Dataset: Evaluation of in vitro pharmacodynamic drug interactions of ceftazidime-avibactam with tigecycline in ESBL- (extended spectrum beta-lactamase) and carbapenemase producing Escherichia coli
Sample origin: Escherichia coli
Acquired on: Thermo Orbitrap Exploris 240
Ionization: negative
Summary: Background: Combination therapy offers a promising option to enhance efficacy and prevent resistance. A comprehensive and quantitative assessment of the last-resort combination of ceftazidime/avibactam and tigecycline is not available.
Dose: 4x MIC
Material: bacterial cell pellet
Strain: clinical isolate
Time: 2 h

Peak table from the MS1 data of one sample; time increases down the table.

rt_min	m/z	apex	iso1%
18.53	116.929	6.7e5	-
18.53	107.036	1.1e5	-
18.53	132.057	7.3e4	-
18.57	65.015	4.4e5	-
18.58	61.018	2.1e6	-
18.58	167.837	2.7e5	-
18.61	106.041	9.9e5	-
18.61	83.025	4.3e5	-
18.62	61.018	2.1e6	-
18.65	73.030	6.5e5	-
18.65	85.030	1.0e5	-
18.66	106.041	7.1e5	-
18.66	171.832	1.1e5	-
18.68	116.929	6.6e5	-
18.70	171.832	8.9e4	-
18.71	155.002	9.3e5	-
18.71	86.000	1.4e5	-
18.72	61.018	2.1e6	-
18.72	167.837	2.8e5	-
18.72	94.981	2.6e5	-
18.73	141.017	7.5e5	-
18.73	83.025	5.9e5	-
18.73	65.015	5.6e5	-
18.73	109.041	3.3e5	-
18.73	132.057	1.9e5	-
18.73	107.036	1.9e5	-
18.73	145.052	1.5e5	-
18.73	163.063	1.3e5	-
18.73	120.057	1.1e5	-
18.73	107.045	1.1e5	-
18.73	130.041	9.8e4	-
18.73	159.068	9.2e4	-
18.73	186.079	9.1e4	-
18.73	148.052	7.3e4	-
18.73	136.052	7.2e4	-
18.75	146.966	3.7e5	-
18.77	61.018	2.0e6	-
18.78	106.041	9.5e5	-
18.79	61.018	2.0e6	-
18.81	61.018	2.1e6	-
18.81	116.929	7.2e5	-
18.81	141.017	6.7e5	-
18.83	106.041	5.4e5	-
18.83	66.010	8.4e4	-
18.85	65.015	4.7e5	-
18.85	171.832	1.1e5	-
18.86	61.018	2.1e6	-
18.86	141.017	6.5e5	-
18.86	167.837	2.9e5	-
18.87	73.030	6.6e5	-
18.89	83.025	8.6e5	-
18.89	119.017	2.8e5	-
18.89	107.036	1.9e5	-
18.89	124.052	1.4e5	-
18.89	145.052	1.4e5	-
18.89	107.045	1.1e5	-
18.89	65.999	8.7e4	-
18.89	129.092	7.6e4	-
18.91	141.017	6.8e5	-
18.93	116.929	6.8e5	-
18.93	167.837	2.8e5	-
18.95	61.018	2.1e6	-
18.95	106.041	1.7e6	9
18.95	83.025	8.1e5	-
18.95	119.017	2.9e5	-
18.95	92.025	1.2e5	-
18.95	67.030	9.4e4	-
18.95	105.046	9.0e4	-
18.96	109.041	3.9e5	-
18.96	107.036	2.5e5	-
18.96	145.052	1.7e5	-
18.96	124.052	1.7e5	-
18.96	132.057	1.6e5	9
18.96	130.041	1.3e5	-
18.96	118.041	1.0e5	-
18.96	133.052	9.9e4	-
18.96	131.036	9.8e4	-
18.96	148.052	9.8e4	-
18.96	65.999	9.7e4	-
18.96	136.052	9.5e4	-
18.96	82.030	8.9e4	-
18.96	121.052	7.3e4	-
18.98	61.018	2.1e6	-
18.99	106.041	2.3e6	7
19.00	94.981	3.7e5	-
19.01	61.018	2.1e6	-
19.01	167.837	3.0e5	-
19.02	194.909	9.7e4	-
19.04	61.018	2.0e6	-
19.05	171.832	1.0e5	-
19.08	171.068	2.7e5	-
19.08	163.063	2.2e5	-
19.08	157.052	2.0e5	-
19.08	186.079	1.8e5	-
19.08	159.068	1.7e5	-
19.08	198.079	1.4e5	-
19.08	175.063	9.1e4	-
19.08	213.090	8.9e4	-
19.08	172.063	8.6e4	-
19.08	225.090	8.5e4	-
